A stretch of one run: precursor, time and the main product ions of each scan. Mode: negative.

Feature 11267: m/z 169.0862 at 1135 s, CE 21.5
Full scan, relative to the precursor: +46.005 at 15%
58.9910 (52), 70.9572 (317), 71.0487 (147), 83.0496 (66), 125.0596 (136), 125.0958 (999), 141.0905 (66), 169.0861 (432)

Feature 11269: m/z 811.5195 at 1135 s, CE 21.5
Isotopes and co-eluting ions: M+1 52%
58.0170 (15), 69.9718 (15), 71.0791 (45), 71.0840 (43), 71.0873 (32), 100.9321 (190), 115.9194 (372), 125.0536 (14), 158.9745 (999), 169.9583 (15), 251.8656 (14), 567.0993 (19), 780.1586 (17)

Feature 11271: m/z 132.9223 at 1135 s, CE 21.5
71.0766 (20), 100.9322 (100), 115.9194 (999), 116.9197 (43), 132.9222 (201)

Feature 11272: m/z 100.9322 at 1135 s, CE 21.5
99.9244 (235), 100.9247 (226), 100.9322 (999), 100.9670 (8)

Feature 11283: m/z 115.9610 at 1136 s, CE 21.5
70.5112 (121), 99.9244 (999)

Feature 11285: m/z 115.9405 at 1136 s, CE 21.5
99.9244 (999)

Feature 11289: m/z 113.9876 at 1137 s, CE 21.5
59.0486 (28), 68.9943 (999), 69.9976 (861), 97.9299 (374), 113.9875 (199)

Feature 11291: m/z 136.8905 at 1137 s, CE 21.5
93.0331 (111), 93.0441 (21), 102.8940 (11), 118.1329 (12), 136.8906 (999)

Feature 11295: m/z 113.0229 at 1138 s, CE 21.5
59.0487 (13), 68.9943 (999), 69.1695 (20)

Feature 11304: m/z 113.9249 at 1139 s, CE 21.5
57.0332 (7), 59.0487 (12), 68.9942 (376), 69.9976 (330), 70.9736 (38), 97.9298 (110), 105.9413 (6), 113.9249 (999)

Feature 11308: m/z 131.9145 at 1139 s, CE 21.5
69.3151 (12), 69.3192 (73), 99.9243 (64), 100.9323 (67), 115.9194 (999)

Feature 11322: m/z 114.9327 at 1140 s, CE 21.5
68.9943 (143), 70.0813 (67), 97.9299 (102), 99.9243 (677), 114.9327 (999)

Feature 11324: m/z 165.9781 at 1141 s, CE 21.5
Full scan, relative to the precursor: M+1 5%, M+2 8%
83.0307 (10), 98.9919 (9), 165.9781 (999)

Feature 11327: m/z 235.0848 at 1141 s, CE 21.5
90.9320 (785), 102.9319 (329), 103.9185 (334), 106.9270 (513), 128.9841 (298), 145.0161 (999), 146.9586 (654), 160.8916 (203), 173.2154 (185), 176.0237 (321), 178.0396 (308), 199.8496 (309), 202.9385 (590), 218.2360 (248)

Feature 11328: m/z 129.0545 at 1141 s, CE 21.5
84.9374 (233), 84.9835 (237), 85.0281 (485), 99.9243 (999), 100.9247 (188), 101.0232 (215), 129.0539 (244)

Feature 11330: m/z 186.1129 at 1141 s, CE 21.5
68.8837 (999), 79.0484 (36), 83.9861 (36), 99.9241 (76), 125.0959 (552), 130.0557 (34), 135.9225 (40), 142.8967 (140), 158.8920 (242), 186.1125 (929)

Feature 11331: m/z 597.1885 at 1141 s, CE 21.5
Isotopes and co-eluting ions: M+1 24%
100.9323 (174), 112.9842 (132), 115.9195 (465), 158.9745 (999), 225.7500 (38), 492.4899 (39)

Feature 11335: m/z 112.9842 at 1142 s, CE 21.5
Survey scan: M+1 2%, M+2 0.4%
59.0489 (11), 68.9943 (999), 112.9842 (99)

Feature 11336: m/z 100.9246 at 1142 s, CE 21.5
70.9054 (54), 100.9246 (999)

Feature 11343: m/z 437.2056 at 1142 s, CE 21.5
68.9942 (82), 112.9843 (999), 225.9874 (31), 340.7088 (35)

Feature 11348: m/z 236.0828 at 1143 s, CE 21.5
91.9300 (184), 103.9188 (213), 126.8269 (67), 135.9922 (130), 137.1516 (65), 145.9294 (111), 174.0084 (260), 176.0246 (826), 178.0400 (999), 190.9286 (87), 203.8627 (92), 203.9417 (93), 204.9401 (86), 236.0835 (163)

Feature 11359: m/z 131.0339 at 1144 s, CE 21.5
67.0873 (25), 70.0057 (238), 87.0437 (160), 98.9373 (40), 99.9243 (291), 113.9250 (999), 127.9083 (28), 131.0338 (90)

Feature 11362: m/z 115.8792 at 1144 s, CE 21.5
69.2108 (126), 69.2151 (216), 99.9244 (999), 115.8773 (50)

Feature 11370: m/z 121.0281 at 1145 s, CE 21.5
59.0752 (33), 94.0284 (29), 97.8817 (28), 108.1452 (30), 121.0282 (999)

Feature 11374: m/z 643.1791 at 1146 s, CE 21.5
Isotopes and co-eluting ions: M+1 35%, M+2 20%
63.9230 (30), 66.8910 (32), 70.0608 (300), 91.0603 (28), 92.9670 (31), 100.9320 (231), 111.8735 (30), 112.9842 (101), 113.1185 (28), 115.9195 (525), 126.9087 (34), 158.9745 (999), 305.3689 (40), 617.2661 (39)

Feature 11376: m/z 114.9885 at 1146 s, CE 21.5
68.9943 (121), 97.9298 (142), 99.9244 (999)

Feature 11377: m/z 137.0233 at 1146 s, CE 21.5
67.0910 (84), 93.0332 (884), 93.0446 (158), 121.1005 (90), 137.0236 (999)

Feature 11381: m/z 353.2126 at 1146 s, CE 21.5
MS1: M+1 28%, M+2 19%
71.0794 (97), 71.0843 (76), 71.0875 (54), 186.7809 (27), 297.6736 (28), 331.3143 (31), 331.3536 (27), 353.2123 (999)

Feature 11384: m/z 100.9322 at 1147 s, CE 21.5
99.9244 (227), 100.9023 (5), 100.9247 (219), 100.9322 (999), 100.9652 (7)

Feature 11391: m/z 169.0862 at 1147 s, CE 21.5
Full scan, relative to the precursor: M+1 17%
71.0485 (142), 96.9599 (64), 97.0649 (119), 125.0595 (120), 125.0958 (999), 169.0860 (473)

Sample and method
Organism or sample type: Solanum lycopersicum
Instrument: Thermo Q Exactive Plus Orbitrap
Study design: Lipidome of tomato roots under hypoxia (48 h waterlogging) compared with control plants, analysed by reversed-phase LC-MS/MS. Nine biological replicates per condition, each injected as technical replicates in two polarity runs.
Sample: method: C30 reversed phase, negative mode; material: roots; treatment: hypoxia (48 h waterlogging); strain: Moneymaker; extract: isopropanol/chloroform/methanol lipid extraction
Dataset: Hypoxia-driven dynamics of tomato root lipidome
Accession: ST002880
